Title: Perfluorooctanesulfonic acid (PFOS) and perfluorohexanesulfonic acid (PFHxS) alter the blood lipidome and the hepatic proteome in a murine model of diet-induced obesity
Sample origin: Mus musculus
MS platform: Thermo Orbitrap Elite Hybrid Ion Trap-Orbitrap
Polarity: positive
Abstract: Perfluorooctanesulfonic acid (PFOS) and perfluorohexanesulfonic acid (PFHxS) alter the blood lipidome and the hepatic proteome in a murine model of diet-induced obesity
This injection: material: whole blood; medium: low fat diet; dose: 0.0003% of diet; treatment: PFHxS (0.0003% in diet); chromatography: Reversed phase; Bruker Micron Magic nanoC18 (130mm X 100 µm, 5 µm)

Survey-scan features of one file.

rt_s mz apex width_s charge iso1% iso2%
3199 802.162 1.0e3 47 - - -
3199 746.423 1.0e3 23 - - -
3199 860.528 8.7e2 22 - - -
3202 830.516 1.7e3 115 - - -
3202 855.514 1.5e3 52 - - -
3202 1042.266 1.5e3 52 - - -
3202 846.511 1.4e3 44 - - -
3202 654.125 1.3e3 58 - - -
3202 727.144 1.2e3 41 - - -
3205 851.251 4.7e3 61 - - -
3205 833.571 2.0e3 130 - - -
3205 780.465 2.0e3 62 - - -
3205 747.189 1.9e3 74 - - -
3205 1186.307 1.8e3 72 1 83 59
3205 873.200 1.7e3 28 - - -
3205 1221.345 1.7e3 65 1 100 -
3205 811.489 1.7e3 45 - - -
3205 904.554 1.6e3 47 - - -
3205 724.440 1.6e3 62 - - -
3205 920.548 1.5e3 78 - - -
3205 694.429 1.4e3 41 - - -
3205 854.552 1.3e3 79 - - -
3205 450.152 1.3e3 20 - - -
3205 654.398 1.3e3 46 - - -
3205 703.214 1.2e3 44 - - -
3205 899.541 1.2e3 26 - - -
3205 909.238 9.7e2 30 - - -
3208 610.371 4.9e3 50 - - -
3208 853.248 2.0e3 58 - - -
3208 902.538 1.9e3 61 - - -
3208 805.264 1.7e3 37 1 62 -
3208 768.467 1.4e3 42 - - -
3208 723.438 1.3e3 53 - - -
3208 652.145 1.2e3 49 - - -
3208 818.212 1.1e3 39 - - -
3208 581.285 1.1e3 41 - - -
3208 1294.364 1.0e3 36 - - -
3208 603.104 8.7e2 11 - - -
3208 799.182 8.3e2 29 - - -
3208 712.113 7.6e2 24 - - -
3211 1149.324 2.3e3 62 - - -
3211 1114.286 1.9e3 70 1 61 -
3211 967.248 1.4e3 44 - - -
3211 1260.327 1.1e3 41 1 94 -
3211 1151.323 8.7e2 38 - - -
3213 998.288 3.7e3 50 - - -
3213 1147.325 3.4e3 64 - - -
3213 1001.287 1.7e3 47 - - -
3213 580.105 1.6e3 62 - - -
3213 1185.307 1.4e3 46 - - -
3213 874.201 1.3e3 33 1 65 -
3213 382.044 1.1e3 39 - - -
3213 803.160 9.3e2 21 - - -
3213 826.595 8.6e2 19 - - -
3216 852.248 3.4e3 58 - - -
3216 686.182 2.5e3 55 1 60 -
3216 559.303 1.3e3 33 - - -
3216 916.518 8.5e2 35 - - -
3216 806.481 7.4e2 30 - - -
3219 669.174 9.3e2 37 - - -
3219 704.211 8.5e2 38 - - -
3219 708.170 8.4e2 13 - - -
3219 417.040 7.5e2 19 - - -
3219 870.549 7.1e2 15 - - -
3221 1223.344 1.2e3 48 - - -
3221 929.266 1.2e3 48 - - -
3221 1259.327 7.7e2 30 - - -
3221 400.271 7.2e2 18 - - -
3221 595.137 6.0e2 27 - - -
3223 374.098 7.2e2 32 - - -
3223 1002.286 7.0e2 34 - - -
3223 522.346 6.4e2 34 - - -
3223 817.258 6.2e2 21 - - -
3223 801.228 6.2e2 25 - - -
3224 1220.344 1.7e3 55 - - -
3224 730.159 1.3e3 55 - - -
3224 1150.323 1.3e3 53 - - -
3224 413.266 1.1e3 15 - - -
3224 389.112 1.0e3 39 - - -
3224 648.280 9.9e2 32 - - -
3224 854.247 8.5e2 41 - - -
3224 764.471 8.1e2 13 - - -
3226 850.250 6.1e3 61 - - -
3226 999.288 3.1e3 65 1 83 -
3226 928.267 2.8e3 58 - - -
3226 836.198 2.4e3 64 - - -
3226 837.199 2.3e3 50 1 63 35
3226 702.213 2.2e3 62 - - -
3226 783.226 1.7e3 32 - - -
3226 596.155 1.2e3 41 - - -
3226 926.248 1.1e3 49 - - -
3226 927.248 1.1e3 39 - - -
3226 859.588 8.2e2 25 - - -
3226 1297.363 7.5e2 28 - - -
3228 518.322 2.7e3 59 - - -
3228 500.933 9.0e2 38 - - -
3230 617.137 8.0e2 18 - - -
3230 880.554 7.4e2 25 - - -
3230 760.202 7.4e2 13 - - -
3231 581.103 9.2e2 42 - - -
3231 1224.343 7.6e2 41 - - -
3247 612.201 6.1e2 23 - - -
3250 430.888 3.2e3 8 - - -
3250 432.885 2.8e3 8 - - -
3250 434.882 1.3e3 24 - - -
3258 1185.309 8.0e2 18 - - -
3260 1042.267 6.1e2 15 - - -
3265 360.032 6.9e2 33 - - -
3265 362.025 6.4e2 13 - - -
3277 465.143 6.6e2 62 - - -
3282 432.885 2.8e3 17 - - -
3282 428.891 1.7e3 17 - - -
3290 430.888 3.2e3 19 - - -
